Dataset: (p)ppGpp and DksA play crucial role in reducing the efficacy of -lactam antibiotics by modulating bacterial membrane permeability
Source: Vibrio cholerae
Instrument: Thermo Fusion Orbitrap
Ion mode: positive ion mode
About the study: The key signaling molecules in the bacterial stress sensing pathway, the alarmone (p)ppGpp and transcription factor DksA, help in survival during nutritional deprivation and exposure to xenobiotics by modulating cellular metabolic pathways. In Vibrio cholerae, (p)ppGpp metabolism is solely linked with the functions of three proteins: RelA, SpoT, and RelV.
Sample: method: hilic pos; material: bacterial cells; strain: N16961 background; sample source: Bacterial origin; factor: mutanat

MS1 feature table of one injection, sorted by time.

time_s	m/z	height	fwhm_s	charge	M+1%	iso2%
523	272.8079	7.6e3	151	-	-	-
524	175.1329	1.4e4	85	-	-	-
526	406.7435	7.6e3	140	-	-	-
526	544.6558	6.1e3	163	-	-	-
528	447.1172	6.0e3	44	-	-	-
528	226.1590	5.7e3	103	-	-	-
530	346.7405	1.1e4	151	-	-	-
530	408.7228	9.3e3	266	-	-	-
530	366.7307	9.2e3	220	-	-	-
531	226.8208	2.0e4	319	-	-	-
531	221.1384	8.1e3	368	-	-	-
533	420.6730	8.5e3	202	-	-	-
533	408.7411	6.3e3	184	-	-	-
535	104.0788	5.9e3	60	-	-	-
537	236.8315	7.7e3	321	-	-	-
537	126.0550	6.0e3	71	-	-	-
538	212.8518	4.7e4	238	-	-	-
538	196.8779	3.5e4	112	-	-	-
538	286.7844	1.6e4	236	-	-	-
538	223.0965	6.7e3	39	-	-	-
538	127.0867	6.6e3	46	-	-	-
540	288.7819	9.6e3	217	-	-	-
540	255.2431	7.0e3	387	-	-	-
540	374.7438	6.9e3	78	-	-	-
542	376.6835	9.9e3	313	-	-	-
542	289.1412	8.2e3	57	-	-	-
542	378.6751	7.3e3	259	-	-	-
542	324.7114	6.2e3	30	-	-	-
544	452.3219	7.8e3	497	-	-	-
544	251.9811	6.8e3	305	-	-	-
544	482.6554	6.2e3	67	-	-	-
547	283.2129	2.3e4	12	-	-	-
547	290.8004	2.0e4	316	-	-	-
547	292.7979	9.6e3	300	-	-	-
549	167.0485	6.0e3	96	-	-	-
551	297.2286	2.0e4	16	-	-	-
551	386.6939	9.7e3	286	-	-	-
551	263.2493	9.3e3	89	-	-	-
556	372.7462	9.5e3	261	-	-	-
558	360.7092	7.7e3	211	-	-	-
558	388.3422	7.3e3	211	-	-	-
560	410.7203	7.9e3	257	-	-	-
560	418.6757	6.5e3	149	-	-	-
562	584.6091	5.8e3	158	-	-	-
563	376.2596	1.1e4	167	-	-	-
563	484.6529	8.5e3	27	-	-	-
563	142.0863	6.1e3	12	-	-	-
563	268.1041	5.9e3	25	-	-	-
563	168.1231	5.8e3	21	-	-	-
563	318.8164	5.8e3	39	-	-	-
567	96.9279	1.3e4	449	-	-	-
567	195.1228	9.6e3	53	-	-	-
576	324.7585	5.9e3	112	-	-	-
577	125.1074	7.9e3	378	-	-	-
579	300.8117	5.8e3	57	-	-	-
581	150.0267	6.0e3	110	-	-	-
581	434.6497	5.7e3	37	-	-	-
583	546.6531	9.4e3	16	-	-	-
583	460.6264	6.4e3	240	-	-	-
585	308.7665	2.3e4	467	-	-	-
585	308.7720	8.8e3	378	-	-	-
585	532.5615	6.0e3	37	-	-	-
590	112.0506	8.7e3	501	-	-	-
590	222.1125	8.1e3	298	-	-	-
590	322.7611	6.0e3	142	-	-	-
592	195.1228	1.1e4	25	-	-	-
593	382.6989	1.4e4	304	-	-	-
593	334.7903	9.8e3	275	-	-	-
597	178.8734	4.8e4	341	-	-	-
597	360.7170	9.5e3	252	-	-	-
601	290.2771	7.2e3	181	-	-	-
601	390.6599	5.7e3	28	-	-	-
602	362.7145	9.6e3	213	-	-	-
602	85.0762	6.2e3	85	-	-	-
602	312.7616	5.8e3	199	-	-	-
608	336.7878	5.7e3	21	-	-	-
609	436.6471	6.4e3	210	-	-	-
611	186.1601	1.3e4	115	-	-	-
611	289.1412	7.2e3	290	-	-	-
611	482.6555	6.6e3	215	-	-	-
618	191.1278	6.1e3	25	-	-	-
624	470.5792	8.7e3	281	-	-	-
625	324.7115	6.4e3	222	-	-	-
625	117.1387	5.7e3	73	-	-	-
627	596.7034	6.3e3	32	-	-	-
629	486.5532	7.4e3	318	-	-	-
629	234.9172	6.1e3	96	-	-	-
631	176.0231	5.9e3	57	-	-	-
632	235.1904	6.2e3	474	-	-	-
634	458.6290	8.2e3	327	-	-	-
636	195.1229	1.1e4	37	-	-	-
636	328.7356	7.4e3	201	-	-	-
638	376.7879	6.3e3	222	-	-	-
638	314.8450	5.8e3	20	-	-	-
640	175.1329	1.6e4	124	-	-	-
641	378.6809	6.3e3	376	-	-	-
641	570.6796	6.2e3	186	-	-	-
645	380.7070	6.1e3	215	-	-	-
647	246.7897	6.9e3	435	-	-	-
647	588.6511	5.9e3	117	-	-	-
648	138.9195	5.9e3	34	-	-	-
648	209.1536	5.7e3	57	-	-	-
652	314.7876	1.1e4	408	-	-	-
654	484.2543	6.4e3	55	-	-	-
656	195.1227	9.6e3	20	-	-	-
656	537.1658	7.8e3	69	-	-	-
657	374.6860	8.3e3	84	-	-	-
664	234.2428	6.2e3	53	-	-	-
666	508.6791	7.1e3	171	-	-	-
672	250.8079	2.1e4	758	-	-	-
672	195.1228	1.4e4	11	-	-	-
672	306.2639	7.1e3	107	-	-	-
672	408.6261	6.2e3	121	-	-	-
672	450.7205	6.2e3	238	-	-	-
677	232.8418	1.4e4	403	-	-	-
679	181.0285	5.9e4	304	-	-	-
679	277.2653	2.5e4	279	-	-	-
679	175.1329	1.3e4	174	-	-	-
681	276.2533	9.3e3	169	-	-	-
681	520.6294	5.7e3	87	-	-	-
682	264.2534	1.8e4	744	-	-	-
682	392.6517	6.3e3	73	-	-	-
682	153.0911	6.3e3	30	-	-	-
682	127.0867	5.9e3	137	-	-	-
684	562.6272	6.6e3	123	-	-	-
688	195.1228	1.2e4	27	-	-	-
688	87.0442	6.0e3	210	-	-	-
689	257.2476	1.0e4	495	-	-	-
689	572.6771	6.6e3	256	-	-	-
693	684.2030	6.7e3	563	-	-	-
695	118.0945	8.1e3	147	-	-	-
700	306.7744	1.6e4	398	-	-	-
700	99.0554	6.2e3	57	-	-	-
702	286.2378	8.7e3	595	-	-	-
704	164.1363	1.0e4	687	-	-	-
704	274.2459	6.0e3	243	-	-	-
704	294.2914	6.0e3	51	-	-	-
705	191.1278	7.7e3	25	-	-	-
707	195.1228	1.1e4	18	-	-	-
707	388.7201	6.7e3	298	-	-	-
707	544.6559	5.7e3	41	-	-	-
711	434.7466	7.2e3	76	-	-	-
713	94.9297	7.2e4	650	-	-	-
718	392.6577	8.3e3	114	-	-	-
720	350.7642	1.0e4	238	-	-	-
720	360.7093	6.1e3	44	-	-	-
723	185.1536	6.6e3	241	-	-	-
723	110.0602	5.8e3	112	-	-	-
723	284.8054	5.7e3	53	-	-	-
725	394.3469	5.7e3	297	-	-	-
728	71.0857	1.7e4	767	-	-	-
728	104.0788	5.9e3	114	-	-	-
732	250.8653	1.2e4	442	-	-	-
732	408.6261	5.8e3	18	-	-	-
734	199.2057	1.1e4	751	-	-	-
734	195.1228	9.9e3	23	-	-	-
734	122.0894	7.5e3	550	-	-	-
736	263.2494	1.0e4	156	-	-	-
737	484.5559	6.5e3	368	-	-	-
741	121.0860	9.3e4	575	-	-	-
741	380.6725	6.0e3	28	-	-	-
743	99.1170	9.7e3	169	-	-	-
744	207.1591	5.9e3	27	-	-	-
744	268.1041	5.8e3	224	-	-	-
750	155.1431	8.0e3	30	-	-	-
750	408.6261	6.1e3	165	-	-	-
752	326.8515	5.9e3	51	-	-	-
757	168.1231	5.9e3	103	-	-	-
762	200.8939	9.6e3	41	-	-	-
762	215.1254	7.5e3	99	-	-	-
762	218.9433	6.4e3	16	-	-	-
762	306.7398	6.2e3	16	-	-	-
762	218.8600	6.2e3	50	-	-	-
764	276.2534	8.9e3	27	-	-	-
768	424.6968	7.1e3	199	-	-	-
769	426.6944	8.5e3	245	-	-	-
769	274.2459	5.8e3	25	-	-	-
773	155.1067	5.8e3	50	-	-	-
775	352.7619	9.0e3	101	-	-	-
776	252.8055	9.8e3	382	-	-	-
782	200.1839	6.0e3	85	-	-	-
783	266.8392	6.1e3	440	-	-	-
785	142.0863	5.7e3	41	-	-	-
787	153.0911	7.3e3	57	-	-	-
789	227.2006	6.2e3	252	-	-	-
789	109.1013	6.0e3	64	-	-	-
791	195.1229	1.2e4	62	-	-	-
791	127.0867	5.8e3	41	-	-	-
791	414.6181	5.8e3	43	-	-	-
792	181.0285	5.8e4	124	-	-	-
792	263.2494	1.0e4	55	-	-	-
794	157.0860	6.0e3	29	-	-	-
798	276.2534	8.6e3	78	-	-	-
800	203.0811	3.6e4	7	-	-	-
800	203.0855	2.1e4	92	-	-	-
801	199.0390	1.7e4	504	-	-	-
801	276.8316	9.3e3	297	-	-	-
807	179.1278	6.9e3	50	-	-	-
807	84.0445	5.8e3	52	-	-	-
810	284.8054	6.3e3	117	-	-	-
812	429.0890	6.1e3	20	-	-	-
814	137.1074	5.9e3	123	-	-	-
816	460.6264	6.0e3	90	-	-	-
819	406.7436	5.8e3	103	-	-	-
821	414.6182	7.0e3	34	-	-	-
823	195.1228	1.0e4	16	-	-	-
825	236.8315	6.2e3	89	-	-	-
825	562.6272	6.1e3	114	-	-	-
826	183.1016	6.2e3	158	-	-	-
826	142.0863	5.9e3	117	-	-	-
828	247.2268	2.4e4	747	-	-	-
828	195.1225	8.6e3	11	-	-	-
832	243.2320	5.7e3	21	-	-	-
835	127.0754	5.8e3	82	-	-	-
835	368.8621	5.7e3	233	-	-	-
840	195.1228	8.9e3	11	-	-	-
842	326.8515	6.5e3	394	-	-	-
844	175.1329	1.4e4	48	-	-	-
844	270.8849	8.6e3	51	-	-	-
844	392.6517	6.7e3	174	-	-	-
846	195.1228	9.6e3	12	-	-	-
846	211.1693	5.8e3	191	-	-	-
849	127.0867	5.9e3	46	-	-	-
851	87.0442	6.2e3	76	-	-	-
860	277.2653	2.3e4	486	-	-	-
860	195.1226	1.0e4	11	-	-	-
863	183.0615	1.6e4	401	-	-	-
863	110.0601	7.7e3	334	-	-	-
863	199.1917	6.4e3	211	-	-	-
865	195.1228	1.2e4	19	-	-	-
865	72.0445	5.9e3	55	-	-	-
867	141.0053	7.1e3	85	-	-	-
867	252.9189	7.0e3	225	-	-	-
872	345.0871	5.8e3	46	-	-	-
874	87.0442	5.7e3	18	-	-	-
878	276.2534	8.2e3	18	-	-	-
878	280.9497	5.9e3	145	-	-	-
878	99.0554	5.7e3	34	-	-	-
881	263.2494	1.0e4	167	-	-	-
881	268.1041	6.4e3	19	-	-	-
885	181.0285	5.0e4	204	-	-	-
885	195.1228	1.1e4	12	-	-	-
885	218.9433	6.1e3	131	-	-	-
890	180.1594	1.3e4	678	-	-	-
892	334.8646	6.8e3	149	-	-	-
894	310.8203	6.7e3	261	-	-	-
897	298.2207	6.1e3	50	-	-	-
897	392.6576	5.8e3	186	-	-	-
899	165.0509	3.8e4	692	-	-	-
899	107.0704	2.4e4	746	-	-	-
899	315.2531	7.6e3	85	-	-	-
899	572.6772	5.8e3	85	-	-	-
901	372.3191	6.3e3	181	-	-	-
903	168.1231	6.3e3	382	-	-	-
904	146.1652	1.9e4	616	-	-	-
904	144.1020	5.8e3	255	-	-	-
908	196.9524	1.7e4	526	-	-	-
908	450.7206	5.9e3	92	-	-	-
910	195.1228	1.4e4	20	-	-	-
911	421.3223	6.1e3	394	-	-	-
915	380.7070	6.5e3	192	-	-	-
915	137.1074	6.0e3	163	-	-	-
917	221.1384	6.4e3	286	-	-	-
918	136.0758	1.1e4	300	-	-	-
918	195.1227	1.0e4	12	-	-	-
924	187.0965	6.1e3	34	-	-	-
926	132.1496	6.0e3	66	-	-	-
926	96.0445	5.7e3	153	-	-	-
927	352.7619	7.6e3	27	-	-	-
929	114.0663	7.9e3	385	-	-	-
933	286.7765	5.8e3	18	-	-	-
934	276.2533	7.5e3	28	-	-	-
936	176.0231	1.4e4	344	-	-	-
936	195.1227	1.2e4	12	-	-	-
936	108.0809	5.9e3	154	-	-	-
938	294.9294	2.5e4	495	-	-	-
938	191.1278	6.0e3	48	-	-	-
940	221.1536	9.6e3	286	-	-	-
940	252.8628	5.9e3	74	-	-	-
942	282.2792	7.7e3	703	-	-	-
947	484.5559	6.4e3	105	-	-	-
947	174.1601	6.0e3	27	-	-	-
949	139.1482	1.2e4	756	-	-	-
949	306.2429	7.3e3	149	-	-	-
949	138.0550	6.1e3	172	-	-	-
952	289.2738	3.1e4	786	-	-	-
952	235.1904	5.8e3	48	-	-	-
956	195.1228	1.3e4	16	-	-	-
956	269.2112	9.5e3	405	-	-	-
956	116.9860	8.5e3	53	-	-	-
957	280.2758	5.9e3	16	-	-	-
957	546.6533	5.7e3	80	-	-	-
961	167.0485	7.1e3	66	-	-	-
961	183.1380	6.5e3	277	-	-	-
963	142.0350	2.1e4	412	-	-	-
963	276.2534	8.4e3	21	-	-	-
963	176.0931	6.3e3	37	-	-	-
963	229.1435	6.0e3	53	-	-	-
965	124.0244	9.4e3	280	-	-	-
968	166.0517	7.8e3	82	-	-	-
972	134.0812	8.1e3	415	-	-	-
972	268.1041	6.7e3	103	-	-	-
973	209.1536	6.8e3	467	-	-	-
977	200.0230	8.1e4	389	-	-	-
977	195.1229	1.3e4	23	-	-	-
977	306.2639	5.7e3	209	-	-	-
981	158.0125	6.5e4	550	-	-	-
981	175.1329	1.5e4	117	-	-	-
982	195.0876	6.4e3	64	-	-	-
982	294.2914	5.8e3	43	-	-	-
988	122.0813	8.9e4	572	-	-	-
989	195.1227	1.1e4	19	-	-	-
989	323.2987	5.7e3	76	-	-	-
991	297.2400	5.8e3	55	-	-	-
991	124.0870	5.8e3	76	-	-	-
991	218.9433	5.7e3	117	-	-	-
993	162.0761	6.1e3	43	-	-	-
996	136.1050	1.1e4	754	-	-	-
996	142.0863	5.7e3	94	-	-	-
998	234.1336	1.1e4	234	-	-	-
998	202.0560	9.1e3	202	-	-	-
1000	201.0264	7.8e3	135	-	-	-
1000	95.0605	6.3e3	99	-	-	-
1000	374.6860	5.7e3	39	-	-	-
1004	293.2880	5.2e4	783	-	-	-
1004	75.0554	9.4e3	268	-	-	-
1004	262.9780	7.2e3	339	-	-	-
1004	320.3160	5.7e3	138	-	-	-
1005	213.8472	7.0e3	131	-	-	-
1007	236.1129	6.0e3	59	-	-	-
1007	188.1281	5.7e3	236	-	-	-
1011	226.1591	7.9e3	529	-	-	-
1011	282.8397	6.5e3	39	-	-	-
1012	123.0554	4.2e4	575	-	-	-
1014	195.1228	1.3e4	14	-	-	-
1014	83.0857	8.9e3	474	-	-	-
1014	467.1404	6.2e3	11	-	-	-
1016	278.9518	1.9e4	399	-	-	-
1018	315.2531	7.0e3	192	-	-	-
1020	444.4049	7.6e3	644	-	-	-
1020	115.0885	6.3e3	549	-	-	-
1020	185.0463	5.9e3	126	-	-	-
1021	469.2771	8.6e3	271	-	-	-
1025	122.0812	8.6e4	9	-	-	-
1025	199.1693	7.1e4	248	-	-	-
1028	121.0859	7.9e4	9	-	-	-
1028	187.0965	5.8e3	48	-	-	-
1030	280.9497	6.9e3	176	-	-	-
1030	368.8620	6.2e3	119	-	-	-
1030	256.1908	5.8e3	183	-	-	-
1034	256.2635	9.0e3	183	-	-	-
1036	140.0020	9.5e4	133	-	-	-
1036	200.0230	8.5e4	130	-	-	-
1036	116.0166	1.6e4	458	-	-	-
1037	270.8287	8.3e3	62	-	-	-
1039	184.0455	3.7e4	287	-	-	-
1039	146.0812	1.1e4	399	-	-	-
1039	98.0714	6.3e3	36	-	-	-
1041	252.9189	5.7e3	14	-	-	-
1043	466.1487	8.4e3	34	-	-	-
1043	195.9771	7.6e3	114	-	-	-
1043	171.1015	6.3e3	34	-	-	-
1043	145.1336	6.0e3	41	-	-	-
1044	185.1172	8.1e3	236	-	-	-
1048	98.9755	1.6e4	430	-	-	-
1048	197.1536	9.3e3	224	-	-	-
1048	87.0442	7.8e3	117	-	-	-
1048	217.1799	6.5e3	43	-	-	-
1048	162.0761	6.3e3	101	-	-	-
1048	246.7896	6.2e3	156	-	-	-
1050	266.8392	5.8e3	75	-	-	-
1050	176.0929	5.7e3	25	-	-	-
1052	195.1227	1.2e4	11	-	-	-
1052	323.2987	6.2e3	48	-	-	-
1052	170.1176	5.9e3	27	-	-	-
1052	123.0846	5.9e3	293	-	-	-
1052	104.0788	5.8e3	114	-	-	-
1055	126.0550	7.5e3	465	-	-	-
1055	458.6290	6.2e3	122	-	-	-
1055	274.2741	5.8e3	41	-	-	-
1057	113.0710	8.1e3	241	-	-	-
1060	177.0071	1.8e4	268	-	-	-
1060	253.1799	6.1e3	167	-	-	-
1060	421.3222	5.9e3	53	-	-	-
1060	274.2458	5.7e3	30	-	-	-
1062	124.0394	5.2e4	444	-	-	-
1062	446.1194	3.2e4	206	-	-	-
1062	160.0455	8.0e3	254	-	-	-
1066	163.0390	7.3e3	169	-	-	-
1068	241.2162	1.2e4	341	-	-	-
1069	483.0760	2.0e4	344	-	-	-
1069	457.2716	7.2e3	48	-	-	-
1069	229.1435	6.0e3	119	-	-	-
1071	345.0871	6.2e3	156	-	-	-
1071	217.1799	5.7e3	43	-	-	-
1073	153.0910	8.1e3	162	-	-	-
1075	111.1169	2.3e4	318	-	-	-
1075	318.8427	9.2e3	284	-	-	-
1075	200.1839	6.3e3	34	-	-	-
1075	448.1168	5.9e3	83	-	-	-
